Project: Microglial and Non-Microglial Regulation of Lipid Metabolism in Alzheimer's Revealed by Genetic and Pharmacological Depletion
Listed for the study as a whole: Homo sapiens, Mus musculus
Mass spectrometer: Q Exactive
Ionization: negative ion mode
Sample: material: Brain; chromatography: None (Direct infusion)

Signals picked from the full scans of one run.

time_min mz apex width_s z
0.73 826.935 4.5e4 5 -
0.75 788.940 4.6e4 9 -
0.77 709.940 4.7e4 6 -
0.77 849.571 4.3e4 5 -
0.77 886.441 4.1e4 15 -
0.78 654.556 4.3e4 5 -
0.79 752.942 3.8e4 5 -
0.80 870.618 3.6e4 6 -
0.80 910.933 3.4e4 4 -
0.81 715.564 4.2e4 4 -
0.83 824.527 4.4e4 5 -
0.83 807.674 4.4e4 3 -
0.84 873.593 3.9e4 4 -
0.84 780.580 3.7e4 8 -
0.85 834.575 4.6e4 14 -
0.85 655.504 3.8e4 4 -
0.85 904.594 3.2e4 3 -
0.85 591.400 4.7e4 10 -
0.85 628.379 4.6e4 4 -
0.85 833.517 4.4e4 6 -
0.85 560.400 3.9e4 5 -
0.85 890.680 3.8e4 7 -
0.86 552.955 4.3e4 4 -
0.88 849.593 4.2e4 5 -
0.89 652.948 4.5e4 5 -
0.89 590.497 4.4e4 5 -
0.89 874.649 4.3e4 5 -
0.90 509.373 4.1e4 8 -
0.90 893.617 3.5e4 5 -
0.93 655.504 4.1e4 6 -
0.94 645.126 4.4e4 5 -
0.94 852.935 4.0e4 4 -
0.96 806.499 4.7e4 6 -
0.96 672.877 4.7e4 7 -
0.96 880.608 4.5e4 18 -
0.96 786.927 3.6e4 4 -
0.96 864.613 3.4e4 4 -
0.97 651.473 4.5e4 10 -
0.97 659.142 4.1e4 3 -
0.98 846.478 4.5e4 10 -
0.99 780.408 4.7e4 4 -
0.99 738.537 4.3e4 3 -
0.99 843.590 3.7e4 7 -
0.99 776.495 4.2e4 12 -
1.00 889.668 3.8e4 9 -
1.01 659.517 4.8e4 7 -
1.01 759.470 4.2e4 5 -
1.02 590.497 4.3e4 3 -
1.02 560.400 3.9e4 3 -
1.04 807.675 4.4e4 8 -
1.05 604.476 4.2e4 12 -
1.05 806.498 4.0e4 3 -
1.05 741.500 3.9e4 7 -
1.05 844.483 3.2e4 3 -
1.06 625.941 4.4e4 5 -
1.07 898.485 4.6e4 19 -
1.08 886.504 4.2e4 4 -
1.08 884.444 3.8e4 6 -
1.08 575.945 3.6e4 4 -
1.09 898.505 4.7e4 5 -
1.09 506.322 3.8e4 4 -
1.10 791.596 4.0e4 5 -
1.10 738.537 3.7e4 4 -
1.12 847.502 4.4e4 13 -
1.12 781.557 4.8e4 6 -
1.12 852.934 4.6e4 6 -
1.13 776.477 4.4e4 7 -
1.13 923.609 4.2e4 6 -
1.13 672.878 3.5e4 7 -
1.15 874.649 4.6e4 6 -
1.15 858.550 4.2e4 3 -
1.15 760.483 4.2e4 7 -
1.16 806.498 3.9e4 3 -
1.19 645.127 4.3e4 8 -
1.21 733.161 4.5e4 10 -
1.21 879.497 4.4e4 6 -
1.21 605.470 3.5e4 7 -
1.22 889.668 3.8e4 4 -
1.22 820.539 3.6e4 5 -
1.23 806.499 4.2e4 5 -
1.24 824.527 4.6e4 4 -
1.24 833.501 4.5e4 4 -
1.24 845.542 4.2e4 3 -
1.24 802.493 4.0e4 5 -
1.25 851.609 4.7e4 3 -
1.25 910.934 4.7e4 16 -
1.25 751.426 4.7e4 6 -
1.25 795.593 4.4e4 4 -
1.26 821.466 4.6e4 6 -
1.26 856.516 4.0e4 4 -
1.26 772.581 4.7e4 7 -
1.28 870.618 4.4e4 15 -
1.28 868.946 3.4e4 5 -
1.29 843.590 4.4e4 8 -
1.29 866.515 4.1e4 12 -
1.29 816.545 3.9e4 7 -
1.30 681.500 4.2e4 5 -
1.30 753.558 4.2e4 9 -
1.31 845.543 4.4e4 5 -
1.32 856.497 4.5e4 6 -
1.34 632.445 4.7e4 7 -
1.34 818.578 4.6e4 4 -
1.34 655.504 4.3e4 11 -
1.34 876.483 3.9e4 4 -
1.34 776.477 3.8e4 6 -
1.35 770.566 3.8e4 4 -
1.35 860.551 3.5e4 3 -
1.36 821.465 4.0e4 4 -
1.37 874.649 3.8e4 3 -
1.38 879.521 3.5e4 5 -
1.41 659.142 4.7e4 8 -
1.41 527.443 4.7e4 7 -
1.41 566.951 4.6e4 8 -
1.41 686.950 4.5e4 3 -
1.41 953.835 4.4e4 7 -
1.42 605.470 4.4e4 5 -
1.42 824.528 4.3e4 7 -
1.42 685.587 4.2e4 9 -
1.42 733.161 4.1e4 13 -
1.42 634.504 3.9e4 5 -
1.42 902.634 3.8e4 5 -
1.42 560.400 3.7e4 5 -
1.43 645.127 4.1e4 3 -
1.43 684.471 4.0e4 6 -
1.44 889.668 4.1e4 8 -
1.44 719.145 3.7e4 6 -
1.47 884.470 2.8e4 4 -
1.47 876.483 3.8e4 6 -
1.47 753.558 3.5e4 3 -
1.47 726.942 3.4e4 3 -
1.48 591.399 4.0e4 9 -
1.49 759.469 3.8e4 4 -
1.50 741.500 3.9e4 6 -
1.50 790.415 3.4e4 4 -
1.51 542.372 4.6e4 4 -
1.51 848.563 4.5e4 3 -
1.51 511.105 4.5e4 6 -
1.51 654.556 4.2e4 5 -
1.51 918.925 4.0e4 12 -
1.52 776.938 3.8e4 4 -
1.52 890.680 3.4e4 3 -
1.53 958.916 4.7e4 12 -
1.53 886.441 4.4e4 6 -
1.53 560.400 3.7e4 7 -
1.53 534.952 3.5e4 2 -
1.53 791.596 3.5e4 7 -
1.53 539.136 3.6e4 5 -
1.53 753.558 3.4e4 4 -
1.57 780.408 4.6e4 10 -
1.57 846.478 3.4e4 4 -
1.58 685.587 4.6e4 12 -
1.58 752.942 4.6e4 3 -
1.58 619.285 4.4e4 5 -
1.58 746.408 3.3e4 5 -
1.59 879.497 4.4e4 5 -
1.59 838.536 4.2e4 5 -
1.59 537.265 3.1e4 6 -
1.60 726.942 3.6e4 4 -
1.60 758.566 3.6e4 6 -
1.62 751.425 4.5e4 11 -
1.64 880.607 4.8e4 11 -
1.64 884.470 3.9e4 6 -
1.64 770.566 3.7e4 5 -
1.64 873.593 3.5e4 5 -
1.65 870.617 4.5e4 7 -
1.65 776.477 4.4e4 2 -
1.65 768.456 4.3e4 6 -
1.65 628.379 4.2e4 9 -
1.65 808.927 4.1e4 5 -
1.65 903.520 3.5e4 7 -
1.66 903.601 4.7e4 10 -
1.66 864.611 3.3e4 4 -
1.67 877.668 4.3e4 14 -
1.67 681.500 4.6e4 13 -
1.67 902.634 3.8e4 5 -
1.68 898.485 4.7e4 8 -
1.68 845.543 4.2e4 5 -
1.68 851.520 3.4e4 4 -
1.69 918.925 4.7e4 19 -
1.70 858.654 4.3e4 15 -
1.70 844.482 3.2e4 5 -
1.71 719.145 3.2e4 3 -
1.71 874.604 3.0e4 4 -
1.72 770.566 4.4e4 7 -
1.72 786.927 4.1e4 4 -
1.74 821.932 3.5e4 10 -
1.74 645.127 3.2e4 3 -
1.76 768.455 4.8e4 3 -
1.76 726.942 4.6e4 9 -
1.76 591.399 4.6e4 5 -
1.76 851.609 4.5e4 6 -
1.76 884.444 4.4e4 9 -
1.76 873.593 4.1e4 6 -
1.76 874.649 3.9e4 13 -
1.76 898.505 3.9e4 3 -
1.76 878.635 3.7e4 7 -
1.77 681.500 4.7e4 4 -
1.77 830.624 4.6e4 5 -
1.77 893.617 4.5e4 6 -
1.77 539.136 4.3e4 7 -
1.77 566.951 4.2e4 4 -
1.77 847.502 4.1e4 10 -
1.77 806.497 4.1e4 7 -
1.77 921.845 3.8e4 6 -
1.77 824.527 3.7e4 6 -
1.78 855.933 4.2e4 20 -
1.78 759.470 4.0e4 15 -
1.79 746.557 4.6e4 10 -
1.79 533.234 4.5e4 5 -
1.79 904.513 4.4e4 15 -
1.79 747.432 3.6e4 6 -
1.80 780.581 4.7e4 6 -
1.80 807.675 4.1e4 6 -
1.80 886.442 3.5e4 6 -
1.81 868.946 4.2e4 6 -
1.83 823.540 4.2e4 14 -
1.83 845.543 3.9e4 4 -
1.84 832.540 4.3e4 8 -
1.84 833.518 4.0e4 10 -
1.85 754.512 4.5e4 6 -
1.85 819.571 3.8e4 4 -
1.85 591.400 3.6e4 5 -
1.88 810.941 3.4e4 7 -
1.89 903.601 4.7e4 5 -
1.92 670.939 3.8e4 10 -
1.92 628.380 3.8e4 3 -
1.93 858.923 4.8e4 10 -
1.93 847.502 3.7e4 7 -
1.94 910.934 4.8e4 10 -
1.94 531.302 4.4e4 13 -
1.94 944.507 4.1e4 12 -
1.95 832.541 4.4e4 5 -
1.95 851.588 3.8e4 4 -
1.95 851.520 3.7e4 5 -
1.96 893.617 4.8e4 5 -
1.96 652.949 4.7e4 12 -
1.96 821.465 4.5e4 12 -
1.96 890.680 4.4e4 6 -
1.96 820.640 4.4e4 4 -
1.96 506.322 4.0e4 6 -
1.96 846.478 3.8e4 7 -
1.97 655.504 3.7e4 6 -
1.99 754.512 4.7e4 6 -
1.99 681.500 4.6e4 14 -
1.99 849.593 4.5e4 4 -
1.99 866.499 4.2e4 5 -
1.99 873.593 3.9e4 7 -
2.00 619.285 3.9e4 6 -
2.00 864.612 3.0e4 4 -
2.01 807.675 4.8e4 3 -
2.01 685.587 4.2e4 13 -
2.08 608.949 4.8e4 5 -
2.08 858.654 4.7e4 17 -
2.08 852.523 3.6e4 4 -
2.08 746.556 3.6e4 5 -
2.08 714.504 3.5e4 3 -
2.08 849.593 3.2e4 5 -
2.08 741.499 2.8e4 4 -
2.09 830.624 4.6e4 6 -
2.09 904.513 4.4e4 8 -
2.09 531.302 4.1e4 14 -
2.09 806.498 4.0e4 7 -
2.09 903.601 3.6e4 4 -
2.10 783.528 4.8e4 13 -
2.10 780.407 4.4e4 5 -
2.10 884.444 4.2e4 5 -
2.10 747.431 4.1e4 6 -
2.10 988.924 3.6e4 4 -
2.11 818.579 3.5e4 5 -
2.12 558.952 4.7e4 5 -
2.12 819.571 4.6e4 7 -
2.13 591.399 4.2e4 5 -
2.14 847.501 3.9e4 6 -
2.15 538.956 3.6e4 3 -
2.16 606.886 3.9e4 3 -
2.17 781.512 4.2e4 7 -
2.17 855.519 3.7e4 5 -
2.18 874.649 4.4e4 7 -
2.18 680.571 3.8e4 5 -
2.18 776.477 3.6e4 7 -
2.19 758.931 4.8e4 5 -
2.19 890.680 3.8e4 5 -
2.21 886.504 4.5e4 4 -
2.22 686.950 4.3e4 8 -
2.22 566.951 4.2e4 10 -
2.22 768.953 4.0e4 7 -
2.23 741.499 4.3e4 8 -
2.24 780.408 4.2e4 6 -
2.24 746.408 4.1e4 4 -
2.24 919.596 3.7e4 6 -
2.27 944.507 4.3e4 12 -
2.29 776.495 3.9e4 3 -
2.29 870.617 3.6e4 7 -
2.30 597.426 4.8e4 49 -
2.30 786.927 4.2e4 9 -
2.32 655.504 4.8e4 7 -
2.32 988.924 4.3e4 3 -
2.32 809.562 3.8e4 5 -
2.33 856.497 4.2e4 4 -
2.34 641.524 4.3e4 12 -
2.35 874.648 4.6e4 4 -
2.35 884.444 4.5e4 9 -
2.35 760.944 3.9e4 4 -
2.37 511.105 4.7e4 16 -
2.37 814.719 4.6e4 12 -
2.37 872.515 4.5e4 5 -
2.37 537.265 4.2e4 8 -
2.37 733.161 4.1e4 4 -
2.38 772.580 4.7e4 16 -
2.38 760.483 4.5e4 5 -
2.38 904.513 3.8e4 17 -
2.40 632.445 4.5e4 9 -
2.40 533.234 4.0e4 13 -
2.40 689.482 3.7e4 4 -
2.42 852.524 3.5e4 4 -
2.43 545.318 4.4e4 17 -
2.43 645.127 3.9e4 3 -
2.43 539.136 3.3e4 3 -
2.44 741.500 3.7e4 4 -
2.46 821.932 3.6e4 4 -
2.47 544.369 4.5e4 4 -
2.48 889.668 3.3e4 5 -
2.49 845.542 4.5e4 14 -
2.49 887.843 4.3e4 7 -
2.50 531.302 3.8e4 6 -
2.50 738.536 3.5e4 8 -
2.51 656.572 4.5e4 9 -
2.51 810.941 3.6e4 5 -
2.52 685.587 4.2e4 14 -
2.52 753.558 4.1e4 3 -
2.52 944.506 4.0e4 5 -
2.52 680.572 3.9e4 7 -
2.52 809.562 3.7e4 13 -
2.53 820.538 3.4e4 4 -
2.55 659.142 4.6e4 10 -
2.55 670.939 4.2e4 6 -
2.55 537.265 4.2e4 4 -
2.56 819.571 4.6e4 9 -
2.56 770.565 3.7e4 3 -
2.56 823.540 3.6e4 7 -
2.58 654.556 4.2e4 9 -
2.58 689.482 4.0e4 9 -
2.58 754.548 3.8e4 6 -
2.59 884.444 4.6e4 5 -
2.60 898.504 3.6e4 6 -
2.61 714.504 3.2e4 6 -
2.62 586.957 4.7e4 4 -
2.62 760.483 4.4e4 4 -
2.62 776.477 4.0e4 12 -
2.63 785.486 4.6e4 13 -
2.63 872.516 4.7e4 7 -
2.64 759.470 4.5e4 6 -
2.65 849.593 3.6e4 3 -
2.66 838.536 4.6e4 9 -
2.66 879.496 4.3e4 4 -
2.66 693.441 4.3e4 7 -
2.66 531.302 4.2e4 7 -
2.66 890.680 4.1e4 9 -
2.66 878.635 3.9e4 5 -
2.67 638.949 3.9e4 5 -
2.68 810.940 4.5e4 4 -
2.68 654.556 3.9e4 3 -
2.69 872.633 4.7e4 5 -
2.69 718.535 4.5e4 7 -
2.69 751.425 4.2e4 19 -
2.69 923.609 3.6e4 5 -
2.70 851.493 4.8e4 17 -
2.70 533.234 4.3e4 8 -
2.70 870.618 4.2e4 5 -
2.70 760.944 4.2e4 9 -
2.70 655.504 4.0e4 5 -
2.70 684.471 3.8e4 4 -
2.71 823.540 4.5e4 3 -
2.71 856.496 3.9e4 13 -
2.72 830.624 4.8e4 13 -
2.72 988.924 4.6e4 13 -
2.72 876.482 4.2e4 9 -
2.73 855.520 4.2e4 10 -
2.73 776.494 3.5e4 5 -
2.74 743.438 4.7e4 8 -
2.74 808.927 3.6e4 3 -
2.75 944.506 4.1e4 6 -
2.76 776.477 3.2e4 5 -
2.77 819.571 3.2e4 5 -
2.79 780.408 4.0e4 4 -
2.80 786.927 4.4e4 9 -
2.80 606.886 4.2e4 4 -
2.80 921.845 4.1e4 7 -
2.82 755.941 3.5e4 3 -
2.83 582.434 4.5e4 6 -
2.83 904.513 4.8e4 9 -
2.83 821.932 4.3e4 6 -
2.83 895.577 4.0e4 13 -
2.83 760.944 3.9e4 5 -
2.83 638.949 3.9e4 3 -
2.83 645.126 3.2e4 3 -
2.85 760.484 4.6e4 9 -
2.85 668.960 4.5e4 5 -
2.85 849.593 3.5e4 7 -
2.86 751.425 4.8e4 4 -
